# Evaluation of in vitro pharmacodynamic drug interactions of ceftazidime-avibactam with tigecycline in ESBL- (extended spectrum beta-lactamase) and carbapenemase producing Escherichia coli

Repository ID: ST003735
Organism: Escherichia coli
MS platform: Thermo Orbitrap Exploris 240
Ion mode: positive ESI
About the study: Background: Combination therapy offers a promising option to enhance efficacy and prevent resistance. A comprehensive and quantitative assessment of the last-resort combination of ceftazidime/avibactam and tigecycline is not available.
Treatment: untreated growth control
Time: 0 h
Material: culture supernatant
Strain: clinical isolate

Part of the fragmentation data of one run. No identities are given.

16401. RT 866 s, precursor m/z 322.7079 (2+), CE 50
70.0650 , 96 | 72.0808 , 119 | 84.0443 , 54 | 84.0807 , 999 | 86.0964 , 221 | 87.6212 , 37 |
92.7957 , 37 | 94.5618 , 39 | 102.0551 , 40 | 109.5250 , 40 | 129.1025 , 67 | 131.4597 , 46 |
175.1192 , 95 | 195.8194 , 43 | 201.1233 , 99 | 208.7498 , 38 | 228.4121 , 140 | 516.3153 , 121

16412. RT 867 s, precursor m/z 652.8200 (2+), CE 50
165.9523 , 218 | 171.0766 , 342 | 216.1729 , 199 | 228.3980 , 353 | 228.4263 , 608 | 347.6978 , 254 |
440.1998 , 220 | 452.4876 , 234 | 487.7482 , 203 | 588.7778 , 230 | 652.8177 , 999 | 673.4116 , 205 |
758.3781 , 290 | 928.1218 , 243

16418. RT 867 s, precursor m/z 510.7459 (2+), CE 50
141.9409 , 267 | 228.4091 , 999 | 520.4286 , 313 | 955.1779 , 285

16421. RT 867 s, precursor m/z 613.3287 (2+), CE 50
167.0932 , 464 | 195.0879 , 436 | 211.1158 , 173 | 228.4181 , 845 | 239.1145 , 999 | 262.1414 , 201 |
294.0675 , 160 | 352.1985 , 175 | 375.2230 , 357 | 404.0361 , 188 | 613.3345 , 406 | 671.9647 , 176 |
691.3588 , 172 | 858.1390 , 200

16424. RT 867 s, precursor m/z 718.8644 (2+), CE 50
228.2539 , 150 | 228.3499 , 180 | 228.4059 , 999 | 228.4528 , 406 | 261.7657 , 175 | 277.6070 , 200 |
542.0994 , 182 | 718.8665 , 487

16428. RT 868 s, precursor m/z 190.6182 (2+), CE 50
56.0494 , 61 | 67.0542 , 29 | 69.0699 , 21 | 83.0602 , 27 | 84.0807 , 999 | 85.0839 , 22 |
86.0964 , 88 | 95.0606 , 38 | 110.0712 , 501 | 156.0768 , 399 | 228.4084 , 110 | 228.4394 , 24 |
269.1607 , 30

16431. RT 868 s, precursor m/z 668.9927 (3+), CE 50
171.0766 , 270 | 187.1075 , 153 | 204.2630 , 117 | 228.4226 , 339 | 647.6588 , 664 | 647.9939 , 999 |
648.3276 , 453 | 668.9976 , 179 | 869.4345 , 117 | 875.8757 , 126

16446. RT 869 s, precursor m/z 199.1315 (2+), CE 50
56.0494 , 70 | 67.0542 , 47 | 69.0698 , 22 | 70.0287 , 52 | 83.0603 , 23 | 84.0443 , 28 |
84.0807 , 999 | 86.0963 , 88 | 95.0606 , 40 | 110.0712 , 495 | 116.0343 , 69 | 156.0767 , 422 |
228.4276 , 37 | 251.1513 , 24 | 269.1603 , 34

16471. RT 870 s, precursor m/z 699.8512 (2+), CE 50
171.0769 , 173 | 187.0704 , 85 | 195.6705 , 71 | 228.4120 , 999 | 255.2968 , 92 | 304.1632 , 82 |
419.4365 , 85 | 983.4965 , 180

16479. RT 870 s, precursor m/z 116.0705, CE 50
70.0651 , 999 | 116.0705 , 230

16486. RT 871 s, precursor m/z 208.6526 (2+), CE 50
56.0497 , 45 | 60.0556 , 77 | 65.0603 , 29 | 67.0541 , 45 | 69.0699 , 94 | 70.0650 , 984 |
71.0684 , 31 | 84.0444 , 22 | 84.0807 , 999 | 85.0649 , 61 | 86.0963 , 175 | 98.0602 , 49 |
112.0867 , 200 | 115.0867 , 32 | 129.1021 , 106 | 130.0861 , 121 | 138.1277 , 39 | 140.0818 , 26 |
147.1130 , 34 | 157.1083 , 131 | 174.1350 , 38 | 175.1194 , 22 | 183.1490 , 65 | 211.1439 , 26 |
225.1715 , 75 | 228.3968 , 24 | 228.4277 , 87 | 242.1973 , 98 | 270.1917 , 31 | 287.2210 , 26

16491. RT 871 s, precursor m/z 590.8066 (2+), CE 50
127.0873 , 714 | 171.0751 , 473 | 203.0298 , 457 | 228.4021 , 833 | 228.4320 , 999 | 244.1662 , 592 |
366.9949 , 437 | 378.3008 , 527 | 469.2733 , 442 | 504.2954 , 404 | 587.7955 , 458 | 590.8079 , 903 |
712.3315 , 914 | 910.4252 , 478 | 937.4413 , 621

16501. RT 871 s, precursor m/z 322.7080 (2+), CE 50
69.7483 , 26 | 70.0651 , 138 | 72.0807 , 126 | 78.4709 , 31 | 84.0447 , 29 | 84.0807 , 999 |
84.8240 , 29 | 86.0963 , 189 | 102.0555 , 36 | 129.1022 , 70 | 156.1132 , 33 | 158.0931 , 33 |
175.1191 , 123 | 201.1242 , 52 | 228.4160 , 108 | 241.8775 , 30 | 263.1022 , 29 | 271.1771 , 48 |
296.1588 , 30 | 378.3878 , 33 | 387.2718 , 46 | 484.6726 , 30 | 516.3168 , 76 | 542.2704 , 30

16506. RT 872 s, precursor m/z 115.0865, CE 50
70.0651 , 999 | 115.0865 , 106

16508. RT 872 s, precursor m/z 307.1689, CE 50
70.0652 , 999 | 71.0686 , 470 | 76.0412 , 364 | 84.0808 , 737 | 110.0714 , 494 | 123.9586 , 278

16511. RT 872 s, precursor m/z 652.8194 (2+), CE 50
228.4179 , 999 | 368.2629 , 108 | 385.1609 , 98 | 624.2372 , 116 | 871.8427 , 114 | 1046.1411 , 104

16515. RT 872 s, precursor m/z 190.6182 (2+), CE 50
56.0494 , 84 | 67.0542 , 25 | 69.0700 , 23 | 83.0606 , 21 | 84.0807 , 999 | 86.0963 , 89 |
95.0601 , 36 | 110.0712 , 478 | 156.0768 , 379 | 166.0612 , 30 | 228.4074 , 107 | 228.4393 , 30 |
269.1607 , 24

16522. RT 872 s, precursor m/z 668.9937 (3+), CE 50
173.2525 , 118 | 228.4174 , 999 | 255.9192 , 114 | 582.9780 , 149 | 647.6585 , 602 | 647.9965 , 398 |
1387.2661 , 111 | 1483.9777 , 115

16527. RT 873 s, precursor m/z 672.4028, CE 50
94.9493 , 133 | 168.6707 , 129 | 228.4113 , 999 | 355.0747 , 126

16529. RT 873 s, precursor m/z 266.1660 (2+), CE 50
60.0556 , 78 | 69.0698 , 109 | 70.0650 , 571 | 78.7780 , 58 | 84.0808 , 999 | 86.0965 , 151 |
88.0393 , 64 | 110.0714 , 211 | 112.0870 , 113 | 129.1021 , 166 | 130.0863 , 97 | 157.1088 , 155 |
225.1716 , 73 | 228.4086 , 374 | 228.4403 , 117 | 242.1974 , 90 | 249.1364 , 79

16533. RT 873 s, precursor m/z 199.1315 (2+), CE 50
56.0494 , 73 | 67.0542 , 32 | 69.0700 , 22 | 70.0287 , 28 | 70.0651 , 33 | 83.0603 , 23 |
84.0446 , 26 | 84.0807 , 999 | 85.0843 , 30 | 86.0964 , 123 | 95.0608 , 42 | 110.0712 , 490 |
116.0348 , 35 | 156.0766 , 414 | 228.4254 , 94 | 251.1508 , 22 | 269.1625 , 30

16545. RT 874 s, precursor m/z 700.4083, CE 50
84.0449 , 267 | 84.0810 , 362 | 86.0599 , 566 | 143.0815 , 287 | 171.0761 , 268 | 223.7922 , 278 |
251.7414 , 268 | 304.1619 , 999 | 441.0325 , 306 | 570.1239 , 318

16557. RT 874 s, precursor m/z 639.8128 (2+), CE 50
156.6772 , 151 | 225.0018 , 149 | 228.3993 , 472 | 228.4301 , 999 | 268.6521 , 158 | 453.5361 , 163 |
582.2990 , 391 | 639.8148 , 582 | 967.1082 , 180

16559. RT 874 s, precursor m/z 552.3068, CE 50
58.6647 , 476 | 74.6485 , 394 | 154.5523 , 407 | 221.0244 , 416 | 228.4114 , 999 | 249.3372 , 440 |
274.3047 , 480 | 282.6553 , 483

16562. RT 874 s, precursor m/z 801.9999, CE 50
152.5577 , 146 | 160.6883 , 131 | 217.7367 , 141 | 228.4173 , 999

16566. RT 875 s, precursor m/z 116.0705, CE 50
70.0650 , 999 | 116.0705 , 218

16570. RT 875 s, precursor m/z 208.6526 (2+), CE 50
56.0494 , 39 | 60.0554 , 107 | 65.0604 , 23 | 67.0543 , 68 | 69.0699 , 68 | 70.0650 , 999 |
84.0445 , 32 | 84.0807 , 947 | 85.0649 , 65 | 85.0844 , 24 | 86.0963 , 203 | 96.1323 , 21 |
98.0602 , 55 | 112.0868 , 214 | 115.0865 , 27 | 129.1024 , 90 | 130.0860 , 112 | 138.1275 , 49 |
147.1125 , 23 | 157.1084 , 163 | 174.1352 , 50 | 175.1192 , 20 | 181.0977 , 36 | 183.1494 , 81 |
211.1438 , 31 | 225.1713 , 79 | 228.4225 , 49 | 242.1974 , 119 | 287.2191 , 31

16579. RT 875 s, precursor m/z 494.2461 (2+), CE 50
118.5838 , 137 | 128.2767 , 159 | 128.5154 , 147 | 149.0186 , 166 | 173.0558 , 143 | 219.5223 , 141 |
228.4181 , 999 | 236.1608 , 147 | 331.2054 , 174 | 554.9775 , 151

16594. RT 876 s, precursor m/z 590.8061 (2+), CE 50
127.0864 , 133 | 132.3353 , 118 | 228.4244 , 999 | 301.1843 , 116 | 315.0583 , 120 | 590.8019 , 159 |
909.4544 , 196

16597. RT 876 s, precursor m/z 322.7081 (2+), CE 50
69.4670 , 76 | 70.0651 , 187 | 72.0806 , 76 | 84.0808 , 699 | 86.0967 , 132 | 103.2809 , 72 |
133.8021 , 69 | 135.3313 , 70 | 172.3827 , 77 | 176.3906 , 72 | 228.4173 , 999 | 633.6828 , 71

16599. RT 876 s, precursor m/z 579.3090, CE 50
61.1726 , 188 | 65.5711 , 171 | 70.0652 , 384 | 82.5743 , 177 | 97.4646 , 200 | 126.3566 , 178 |
159.3733 , 181 | 212.5513 , 204 | 228.4000 , 662 | 228.4323 , 999 | 282.6243 , 221 | 340.7067 , 172 |
436.2830 , 191

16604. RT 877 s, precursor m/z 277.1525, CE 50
56.0493 , 31 | 84.0807 , 999 | 85.0840 , 672 | 129.1022 , 39 | 130.1056 , 47 | 260.1322 , 43

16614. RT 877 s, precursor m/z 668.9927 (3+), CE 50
187.1075 , 263 | 225.7576 , 218 | 228.4038 , 999 | 228.4353 , 541 | 279.2715 , 280 | 304.6955 , 276 |
547.5385 , 273 | 645.5300 , 280 | 647.6695 , 563 | 647.9965 , 664 | 672.0698 , 251 | 1077.0330 , 240 |
1495.9795 , 248 | 1575.6602 , 286 | 1592.8119 , 253 | 1769.8220 , 283

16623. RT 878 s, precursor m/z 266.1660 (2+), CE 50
60.0556 , 82 | 67.0545 , 35 | 69.0698 , 78 | 70.0286 , 37 | 70.0650 , 556 | 84.0807 , 999 |
86.0964 , 55 | 88.0390 , 49 | 110.0712 , 148 | 112.0871 , 155 | 129.1020 , 123 | 130.0864 , 73 |
140.0817 , 36 | 147.1127 , 49 | 157.1086 , 92 | 174.1353 , 59 | 176.1183 , 30 | 183.1496 , 58 |
225.1716 , 107 | 228.4177 , 173 | 231.7573 , 30 | 242.1976 , 86 | 249.1349 , 47 | 270.1911 , 50 |
274.9048 , 35 | 313.2353 , 36 | 360.3590 , 31 | 374.3249 , 29 | 378.4882 , 32 | 385.2192 , 50 |
394.6244 , 32

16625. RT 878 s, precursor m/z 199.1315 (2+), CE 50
60.7075 , 76 | 70.0287 , 94 | 70.0650 , 140 | 72.0808 , 92 | 73.1875 , 67 | 74.0966 , 79 |
82.0656 , 103 | 84.0807 , 999 | 86.0963 , 330 | 110.0707 , 312 | 116.0344 , 163 | 135.0910 , 71 |
153.1024 , 75 | 156.0770 , 420 | 228.4258 , 432 | 231.7038 , 73

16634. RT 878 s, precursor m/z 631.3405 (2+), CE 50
155.5740 , 116 | 183.8898 , 138 | 228.3687 , 210 | 228.4212 , 999 | 228.4785 , 173 | 286.9582 , 133 |
631.3408 , 229 | 644.5258 , 121

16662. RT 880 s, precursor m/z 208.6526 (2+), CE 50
60.0445 , 329 | 67.6658 , 80 | 70.0650 , 999 | 71.2208 , 76 | 84.0443 , 308 | 84.0807 , 584 |
85.0658 , 90 | 86.0967 , 138 | 91.9095 , 80 | 112.0873 , 118 | 129.1022 , 105 | 130.0863 , 125 |
152.8416 , 95 | 157.1086 , 173 | 179.5913 , 76 | 181.0971 , 198 | 186.4097 , 83 | 197.9103 , 80 |
228.4037 , 395 | 228.4352 , 202 | 349.1056 , 105

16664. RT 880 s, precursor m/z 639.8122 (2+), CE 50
145.6923 , 176 | 163.7557 , 180 | 171.0767 , 269 | 175.1175 , 214 | 228.4081 , 389 | 582.3013 , 906 |
582.8042 , 287 | 631.3038 , 229 | 639.8109 , 999 | 683.3308 , 282 | 925.6501 , 288 | 950.4732 , 357

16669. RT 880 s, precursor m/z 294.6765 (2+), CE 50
70.0651 , 176 | 76.9867 , 115 | 78.0726 , 134 | 84.0806 , 999 | 86.0963 , 168 | 103.7907 , 117 |
130.0863 , 130 | 136.0766 , 146 | 164.4039 , 118 | 196.9388 , 115 | 197.1032 , 147 | 228.4125 , 449 |
417.4246 , 132 | 546.7178 , 117

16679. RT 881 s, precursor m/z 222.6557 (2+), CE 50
60.0555 , 185 | 70.0650 , 999 | 75.2434 , 81 | 101.2622 , 91 | 112.0872 , 112 | 136.7613 , 88 |
175.1192 , 183 | 228.4024 , 457 | 228.4345 , 355 | 288.2055 , 105 | 376.8255 , 94
